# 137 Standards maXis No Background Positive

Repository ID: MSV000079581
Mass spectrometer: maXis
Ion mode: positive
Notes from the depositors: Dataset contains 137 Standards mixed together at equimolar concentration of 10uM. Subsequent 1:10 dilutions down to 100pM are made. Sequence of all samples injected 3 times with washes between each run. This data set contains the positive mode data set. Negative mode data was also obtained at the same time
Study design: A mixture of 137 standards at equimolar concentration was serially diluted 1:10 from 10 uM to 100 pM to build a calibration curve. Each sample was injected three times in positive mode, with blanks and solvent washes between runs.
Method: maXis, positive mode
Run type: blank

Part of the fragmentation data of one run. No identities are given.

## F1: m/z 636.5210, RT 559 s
ions = {164.985: 7, 179.001: 21, 180.982: 9, 194.997: 23, 197.010: 19, 198.991: 13, 210.992: 14, 213.006: 17, 214.989: 12, 215.987: 6, 229.001: 42, 229.999: 8, 247.012: 10, 267.092: 15, 268.088: 8, 281.105: 16, 283.085: 8, 297.100: 6, 601.483: 100, 602.485: 54, 603.483: 23, 604.488: 8}

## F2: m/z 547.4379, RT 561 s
ions = {107.084: 5, 121.093: 3, 193.051: 39, 193.183: 3, 194.052: 14, 195.052: 3, 209.048: 100, 210.050: 31, 211.044: 19, 212.066: 5, 213.061: 3, 277.144: 6, 293.141: 21, 294.141: 9, 295.148: 5, 296.162: 6, 298.342: 4, 326.241: 3, 461.328: 10, 463.330: 7, 545.395: 5, 547.438: 20}

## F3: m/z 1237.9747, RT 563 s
ions = {179.001: 2, 194.994: 2, 210.995: 3, 264.103: 2, 267.095: 3, 279.092: 2, 281.104: 2, 283.083: 3, 351.184: 2, 437.276: 3, 601.483: 100, 602.484: 54, 602.568: 2, 603.485: 26, 604.483: 8, 745.563: 2, 844.036: 2, 913.769: 2, 915.742: 3}

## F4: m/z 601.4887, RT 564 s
ions = {164.986: 23, 179.002: 58, 180.002: 9, 180.981: 30, 194.997: 63, 195.997: 10, 196.977: 20, 197.013: 58, 198.013: 11, 198.993: 32, 210.992: 33, 213.008: 65, 214.008: 11, 214.988: 40, 229.003: 100, 230.003: 14, 247.013: 24, 249.080: 10, 267.091: 25, 281.106: 19, 283.087: 11, 601.488: 78}

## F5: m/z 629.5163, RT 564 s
ions = {164.985: 25, 179.001: 48, 194.993: 28, 195.996: 23, 197.013: 56, 198.011: 17, 198.990: 16, 210.992: 40, 213.008: 48, 214.011: 19, 214.986: 27, 229.004: 34, 230.001: 16, 230.998: 15, 247.011: 21, 249.082: 18, 267.092: 18, 285.008: 14, 293.139: 17, 355.073: 13, 361.029: 13, 629.513: 100}

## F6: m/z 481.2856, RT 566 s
ions = {66.962: 12, 77.883: 8, 89.062: 7, 105.067: 7, 135.125: 8, 150.063: 7, 151.141: 8, 161.970: 8, 167.085: 9, 172.123: 8, 174.110: 10, 181.005: 8, 190.018: 7, 201.048: 8, 221.147: 8, 224.072: 9, 229.036: 8, 240.950: 7, 256.270: 7, 276.873: 9, 307.057: 7, 481.282: 100}

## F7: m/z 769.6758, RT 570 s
ions = {121.033: 13, 179.004: 18, 194.997: 27, 196.975: 10, 197.012: 23, 198.992: 19, 210.993: 36, 213.007: 30, 214.990: 17, 215.027: 12, 229.003: 38, 230.006: 11, 231.016: 10, 247.015: 11, 263.107: 10, 283.085: 13, 435.273: 10, 449.294: 12, 452.280: 10, 642.486: 13, 767.584: 11, 769.676: 100}

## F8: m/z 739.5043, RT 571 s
ions = {147.117: 12, 179.000: 22, 194.961: 9, 194.994: 10, 213.009: 14, 249.088: 12, 267.091: 19, 268.097: 8, 281.113: 10, 283.087: 10, 285.098: 9, 291.226: 8, 307.210: 12, 351.184: 12, 409.206: 10, 411.181: 10, 433.299: 100, 434.303: 18, 435.298: 20, 495.276: 15, 507.427: 13, 737.584: 12}

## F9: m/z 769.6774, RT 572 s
ions = {164.986: 14, 179.002: 32, 180.984: 14, 181.978: 16, 194.999: 35, 197.011: 32, 198.010: 11, 198.991: 16, 210.995: 17, 213.009: 32, 214.987: 11, 229.003: 51, 234.996: 11, 267.092: 23, 281.107: 20, 435.283: 16, 436.280: 12, 437.283: 12, 641.489: 15, 767.634: 15, 767.671: 11, 769.678: 100}

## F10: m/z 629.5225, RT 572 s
ions = {179.001: 55, 180.981: 32, 194.997: 43, 197.015: 48, 198.012: 29, 198.989: 42, 210.994: 32, 213.009: 57, 214.010: 32, 214.986: 32, 215.985: 26, 229.002: 46, 231.008: 22, 232.997: 23, 247.019: 40, 263.098: 20, 281.108: 26, 297.101: 25, 299.072: 27, 301.097: 24, 355.081: 23, 629.521: 100}

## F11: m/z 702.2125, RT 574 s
ions = {112.116: 17, 149.043: 18, 167.054: 23, 223.062: 62, 225.043: 29, 266.997: 16, 281.050: 31, 285.008: 47, 299.061: 40, 300.067: 23, 341.014: 26, 355.071: 100, 356.069: 37, 357.069: 41, 358.074: 16, 359.029: 35, 371.103: 31, 372.101: 20, 429.089: 21, 430.089: 19, 445.114: 18, 602.494: 16}

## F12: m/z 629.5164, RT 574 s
ions = {95.086: 19, 151.863: 17, 165.984: 20, 179.000: 75, 180.982: 24, 194.996: 35, 196.003: 19, 197.011: 60, 198.992: 27, 213.006: 98, 214.986: 60, 223.062: 17, 225.043: 20, 229.001: 69, 231.027: 19, 249.080: 20, 267.094: 37, 281.106: 49, 283.082: 38, 297.097: 20, 300.058: 22, 629.513: 100}

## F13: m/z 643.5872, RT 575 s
ions = {121.013: 18, 137.009: 27, 153.004: 38, 171.015: 43, 179.002: 26, 180.980: 17, 194.996: 32, 197.011: 27, 198.992: 16, 210.992: 14, 213.007: 24, 214.988: 16, 229.002: 46, 267.089: 17, 281.106: 18, 391.307: 16, 392.308: 14, 601.485: 100, 602.488: 56, 603.489: 24, 641.480: 29, 643.589: 14}

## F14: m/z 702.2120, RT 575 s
ions = {167.053: 17, 223.063: 51, 224.062: 16, 225.042: 21, 239.099: 16, 281.048: 34, 282.050: 17, 285.010: 25, 286.012: 14, 287.009: 14, 299.062: 61, 300.060: 23, 301.058: 14, 355.070: 100, 356.070: 51, 357.066: 27, 359.029: 28, 361.027: 19, 371.099: 29, 372.100: 19, 429.092: 30, 430.089: 14}

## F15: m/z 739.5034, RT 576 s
ions = {129.111: 11, 180.006: 10, 186.125: 9, 213.008: 14, 229.004: 21, 247.013: 10, 249.080: 10, 267.089: 18, 281.106: 12, 283.088: 12, 297.102: 11, 301.095: 9, 307.210: 15, 339.088: 13, 341.112: 9, 351.185: 9, 412.187: 10, 433.297: 100, 434.301: 49, 435.297: 25, 507.414: 9, 579.372: 11}

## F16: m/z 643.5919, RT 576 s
ions = {121.014: 16, 137.010: 26, 153.005: 34, 155.021: 15, 171.016: 36, 179.002: 28, 180.983: 14, 194.997: 39, 197.013: 30, 198.992: 13, 210.993: 15, 213.008: 23, 214.989: 22, 229.004: 38, 267.091: 18, 281.109: 19, 391.306: 38, 601.488: 100, 602.491: 55, 603.489: 30, 641.482: 26, 643.591: 16}

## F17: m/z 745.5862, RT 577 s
ions = {238.977: 35, 240.984: 24, 244.165: 24, 252.981: 23, 254.965: 26, 255.000: 41, 256.978: 27, 257.018: 23, 271.000: 21, 324.103: 25, 325.080: 100, 327.090: 43, 328.094: 29, 339.096: 26, 340.095: 42, 341.107: 30, 409.169: 25, 411.191: 36, 493.269: 24, 661.456: 21, 663.473: 21, 677.480: 34}

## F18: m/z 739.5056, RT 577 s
ions = {149.133: 8, 171.018: 7, 178.999: 18, 195.001: 10, 196.979: 8, 197.010: 15, 210.991: 7, 213.008: 14, 214.988: 16, 229.007: 8, 230.005: 10, 267.099: 13, 268.097: 9, 281.113: 12, 283.089: 8, 307.216: 10, 325.083: 8, 411.183: 7, 425.205: 10, 433.300: 100, 434.303: 33, 578.395: 7}

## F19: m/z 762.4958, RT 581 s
ions = {109.103: 17, 117.095: 16, 147.125: 13, 158.156: 18, 159.158: 18, 177.115: 22, 179.005: 13, 188.101: 13, 228.997: 24, 229.209: 13, 255.000: 20, 301.076: 16, 393.298: 18, 429.821: 14, 433.297: 32, 589.334: 15, 601.483: 42, 602.493: 36, 733.379: 15, 759.561: 15, 760.851: 13, 762.496: 100}

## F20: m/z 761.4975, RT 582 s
ions = {133.109: 10, 158.153: 20, 200.008: 11, 251.145: 10, 267.090: 10, 340.088: 18, 341.104: 11, 355.093: 12, 434.300: 13, 493.263: 11, 495.268: 11, 509.299: 10, 559.374: 10, 601.479: 23, 602.486: 13, 603.490: 10, 609.390: 10, 663.289: 10, 731.386: 12, 759.482: 18, 759.569: 12, 761.496: 100}

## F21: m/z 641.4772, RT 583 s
ions = {121.014: 12, 137.008: 14, 153.003: 11, 155.019: 10, 164.983: 10, 171.014: 12, 179.001: 18, 194.996: 24, 196.976: 9, 197.012: 24, 210.991: 11, 213.007: 24, 214.985: 13, 229.002: 30, 247.010: 10, 267.090: 16, 281.106: 14, 391.305: 20, 601.485: 100, 602.486: 56, 603.485: 22, 641.477: 25}

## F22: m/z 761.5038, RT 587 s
ions = {107.074: 10, 158.158: 26, 195.000: 11, 229.003: 15, 267.099: 14, 328.092: 15, 339.095: 11, 341.116: 12, 359.043: 11, 411.156: 9, 433.301: 16, 462.338: 10, 495.302: 10, 510.302: 12, 511.300: 10, 581.388: 10, 601.481: 43, 731.406: 10, 747.570: 12, 759.489: 14, 759.606: 10, 761.505: 100}

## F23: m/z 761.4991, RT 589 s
ions = {158.153: 14, 159.166: 7, 213.010: 9, 225.132: 7, 228.999: 12, 254.996: 10, 281.104: 10, 365.336: 8, 393.290: 8, 409.180: 11, 433.298: 10, 434.300: 10, 435.286: 9, 495.264: 8, 511.310: 8, 519.377: 8, 582.363: 8, 601.485: 15, 602.486: 11, 677.485: 8, 759.502: 10, 761.497: 100}

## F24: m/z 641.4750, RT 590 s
ions = {137.008: 13, 153.003: 16, 171.014: 17, 179.000: 20, 180.980: 17, 194.996: 22, 197.011: 25, 198.992: 13, 210.990: 17, 213.008: 27, 214.985: 19, 229.001: 41, 232.997: 8, 247.013: 11, 267.089: 13, 281.103: 11, 283.085: 10, 391.304: 17, 601.485: 100, 602.486: 55, 603.489: 23, 641.475: 11}

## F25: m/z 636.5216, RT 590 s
ions = {179.000: 25, 180.004: 9, 180.982: 14, 194.995: 29, 196.973: 7, 197.012: 23, 198.991: 12, 210.990: 18, 213.007: 22, 214.988: 21, 229.002: 28, 230.001: 9, 232.995: 8, 247.011: 16, 265.073: 8, 267.091: 13, 281.107: 23, 283.085: 7, 435.271: 9, 601.485: 100, 602.486: 53, 603.490: 24}

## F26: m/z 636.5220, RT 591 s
ions = {164.987: 5, 179.002: 14, 180.002: 5, 180.981: 5, 194.997: 17, 196.977: 9, 197.011: 19, 198.993: 10, 210.993: 14, 213.008: 17, 214.986: 15, 217.001: 5, 229.003: 31, 230.004: 8, 247.012: 8, 265.076: 7, 267.091: 10, 281.107: 12, 282.106: 7, 601.486: 100, 602.490: 55, 603.487: 18}

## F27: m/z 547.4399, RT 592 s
ions = {84.068: 6, 151.023: 5, 179.886: 6, 193.055: 35, 195.055: 8, 209.049: 100, 210.050: 7, 211.064: 7, 223.103: 5, 225.048: 7, 227.021: 6, 277.149: 6, 293.143: 19, 294.144: 7, 295.137: 6, 298.348: 9, 381.156: 6, 461.328: 10, 462.345: 5, 463.335: 10, 545.487: 5, 547.438: 10}

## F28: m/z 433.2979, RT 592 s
ions = {164.985: 26, 179.002: 58, 180.984: 25, 181.985: 34, 194.996: 27, 195.996: 18, 197.013: 56, 198.016: 23, 198.993: 33, 210.991: 67, 211.992: 27, 213.006: 100, 214.011: 26, 214.986: 40, 215.024: 20, 229.001: 66, 230.001: 25, 231.009: 20, 247.012: 47, 249.094: 20, 301.109: 22, 417.153: 18}

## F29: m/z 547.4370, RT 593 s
ions = {53.031: 4, 101.077: 4, 193.017: 5, 193.054: 36, 194.056: 5, 195.124: 4, 209.048: 100, 210.050: 42, 211.046: 26, 212.052: 6, 225.041: 5, 277.143: 13, 293.143: 24, 294.149: 9, 295.152: 5, 298.345: 5, 459.429: 4, 461.336: 5, 462.333: 4, 463.339: 7, 464.340: 4, 547.437: 12}

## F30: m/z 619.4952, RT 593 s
ions = {164.986: 9, 179.001: 34, 180.982: 12, 194.997: 44, 196.975: 8, 197.012: 33, 198.992: 12, 210.991: 17, 213.007: 39, 214.987: 21, 229.002: 55, 230.002: 11, 232.997: 9, 247.013: 18, 249.080: 9, 267.090: 17, 281.106: 18, 283.087: 10, 435.277: 8, 601.485: 100, 602.489: 61, 603.487: 21}
